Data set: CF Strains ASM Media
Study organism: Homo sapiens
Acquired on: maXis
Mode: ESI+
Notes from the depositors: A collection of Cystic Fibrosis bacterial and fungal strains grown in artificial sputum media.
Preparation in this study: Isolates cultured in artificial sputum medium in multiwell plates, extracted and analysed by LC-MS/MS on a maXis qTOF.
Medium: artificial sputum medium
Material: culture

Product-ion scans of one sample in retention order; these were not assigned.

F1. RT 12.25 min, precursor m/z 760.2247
99.045 127
106.024 125
124.864 129
147.067 131
168.062 129
184.075 999
186.078 125
204.994 125
223.077 161
226.949 163
229.146 155
240.099 204
281.055 290
284.063 141
299.062 789
300.063 294
301.049 194
341.017 221
355.070 225
359.028 447
359.074 133
415.037 327
416.043 174
417.035 137
429.086 127
503.109 278
504.110 190
756.500 151

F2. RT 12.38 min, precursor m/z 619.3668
125.992 383
173.130 357
184.895 383
218.930 357
226.949 370
227.956 350
241.106 396
265.961 396
289.984 383
291.931 441
308.991 357
350.228 460
396.961 363
413.975 422
415.969 402
416.948 409
455.987 480
465.376 539
477.987 448
506.031 396
515.032 363
540.012 882
545.185 376
558.009 707
573.357 376
595.393 370
617.404 636
619.364 999

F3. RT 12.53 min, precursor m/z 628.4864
58.972 106
90.974 148
217.086 118
226.955 132
263.845 127
265.219 166
268.153 104
291.233 102
299.243 120
314.053 130
341.305 113
364.169 130
415.967 97
425.139 141
456.210 111
472.936 99
479.891 92
492.995 104
495.780 92
531.262 125
560.500 999
561.508 319
562.262 102
562.492 92
562.523 139
604.408 125
625.307 104
626.311 164

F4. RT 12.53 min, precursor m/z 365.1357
83.084 839
90.977 999
163.120 641
173.036 370
184.884 358
226.072 728
226.955 296
254.123 395
295.257 728
322.165 542
325.122 826
349.313 308
362.305 604

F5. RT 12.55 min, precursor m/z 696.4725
87.046 145
161.134 132
175.034 100
201.127 96
208.903 100
217.051 154
279.196 156
292.304 129
319.048 136
341.192 140
342.220 109
385.320 134
417.242 147
456.432 170
551.493 136
560.341 100
560.500 999
560.587 140
561.501 515
562.512 176
574.570 116
579.374 94
592.418 105
601.534 156
625.487 145
631.557 114
647.274 98
693.559 98

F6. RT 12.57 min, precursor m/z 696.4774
186.127 108
200.117 134
226.949 112
305.263 106
320.971 97
339.354 104
384.357 91
414.157 89
443.281 84
475.360 112
491.135 89
498.661 104
519.421 145
541.399 116
558.033 136
560.503 999
560.571 108
561.507 445
561.617 108
561.976 121
562.508 225
584.495 123
635.404 95
646.379 89
693.451 114
693.634 116
694.449 112
694.631 240

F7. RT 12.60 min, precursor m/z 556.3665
107.965 984
133.084 775
177.115 790
188.974 716
230.982 731
243.293 581
246.166 760
265.310 895
272.264 895
283.266 686
293.174 910
304.982 775
305.006 671
322.137 820
387.129 731
402.150 626
412.080 671
472.249 641
489.295 760
490.325 686
514.337 671
531.574 731
542.487 999
542.908 611
552.636 626
553.281 745
553.360 760
554.853 924

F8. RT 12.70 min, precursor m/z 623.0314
99.999 260
201.122 283
205.042 246
211.055 502
245.930 353
247.932 441
264.265 246
329.973 339
331.966 307
334.938 307
351.964 353
371.162 279
392.026 255
394.976 474
398.964 497
455.988 330
475.998 506
477.991 446
478.991 330
479.292 279
481.885 288
540.006 260
541.000 265
558.018 618
569.550 288
588.911 283
619.366 269
623.034 999

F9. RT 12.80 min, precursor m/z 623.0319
165.109 156
208.179 175
264.266 172
269.249 172
290.006 196
290.923 172
330.059 177
338.333 175
392.305 164
393.977 306
411.415 223
413.975 145
416.990 172
434.963 177
476.001 191
477.993 322
478.991 156
479.021 218
530.301 145
537.394 449
538.390 363
540.006 999
541.011 204
558.023 346
574.365 271
620.363 285
620.698 153
623.030 964

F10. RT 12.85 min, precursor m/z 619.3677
100.078 234
103.009 273
183.065 250
243.980 219
251.041 226
255.228 211
264.195 258
269.938 254
291.937 277
331.952 351
351.957 300
393.966 386
433.990 211
455.990 312
472.316 215
476.073 226
477.992 492
479.344 226
518.259 273
537.394 546
540.011 999
540.088 351
558.018 410
573.365 246
616.572 300
617.396 238
617.522 258
619.368 808

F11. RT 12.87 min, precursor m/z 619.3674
80.951 270
121.061 270
134.042 257
158.971 261
171.062 216
240.973 261
241.946 216
264.268 249
351.990 261
366.978 245
393.968 332
398.685 220
475.999 655
477.993 410
515.315 236
519.000 336
537.389 431
540.006 979
558.017 290
560.488 514
561.503 236
566.404 236
579.646 216
587.498 245
616.585 390
617.319 435
617.580 253
619.368 999

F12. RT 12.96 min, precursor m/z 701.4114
140.049 84
145.087 124
174.969 92
184.075 314
192.930 126
221.133 96
222.130 141
248.982 96
282.211 116
304.154 114
310.146 110
322.166 98
412.295 112
529.341 86
537.403 80
552.320 82
560.065 112
578.528 82
606.533 86
641.498 114
644.522 86
685.433 90
686.432 90
698.462 161
698.987 96
699.336 126
699.468 106
701.408 999

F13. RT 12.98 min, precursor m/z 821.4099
142.100 66
145.087 87
156.140 80
157.171 95
158.101 140
158.111 97
159.121 66
160.129 84
161.108 76
162.132 84
165.119 91
171.094 80
200.123 80
203.131 76
231.164 97
244.159 105
306.814 69
495.281 63
605.191 74
607.443 77
663.451 70
684.610 88
685.433 999
686.439 355
686.591 66
687.437 137
689.936 69
703.431 78

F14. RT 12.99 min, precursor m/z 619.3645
111.044 318
263.948 272
264.281 252
274.934 262
291.071 222
310.996 242
331.961 288
338.341 318
343.137 227
349.967 227
353.423 303
373.899 278
407.951 242
414.963 222
415.238 227
415.976 429
457.281 293
477.993 293
478.973 298
516.345 227
540.008 757
556.869 232
558.015 656
573.367 666
616.579 530
617.421 232
617.475 222
619.364 999

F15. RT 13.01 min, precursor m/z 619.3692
95.089 176
186.960 162
232.960 131
245.999 151
247.935 140
264.281 184
287.953 193
331.944 220
332.034 193
333.942 131
334.931 151
351.193 167
351.956 154
353.955 206
413.980 226
437.193 151
455.993 265
457.992 137
477.990 184
539.856 190
539.997 611
558.021 140
561.015 154
573.352 232
615.564 140
616.582 159
617.414 151
619.370 999

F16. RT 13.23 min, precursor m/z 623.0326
208.973 144
244.843 196
248.928 144
282.297 144
287.952 184
289.946 144
291.933 151
331.953 181
334.934 163
352.941 184
357.911 167
373.976 153
383.033 158
393.973 219
394.979 165
413.966 198
415.971 257
433.223 144
455.992 231
463.042 156
475.983 247
477.984 782
478.991 205
512.751 163
540.007 770
541.005 346
558.016 320
623.032 999

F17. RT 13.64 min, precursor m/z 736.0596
71.914 107
115.036 124
149.009 143
197.993 124
250.952 97
383.749 101
386.011 130
439.435 92
444.165 94
450.851 118
477.826 128
498.316 122
520.977 124
529.848 111
532.776 128
538.494 233
540.332 143
560.529 122
580.735 120
584.808 124
594.248 113
604.727 120
622.034 222
623.252 94
637.847 103
644.011 999
645.004 214
693.941 124

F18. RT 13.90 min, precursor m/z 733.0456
131.003 60
248.997 43
374.999 46
377.023 103
496.879 43
506.890 53
549.389 42
563.791 44
610.739 54
614.769 45
622.032 45
623.053 47
627.721 41
641.723 55
644.012 999
645.009 149
658.734 61
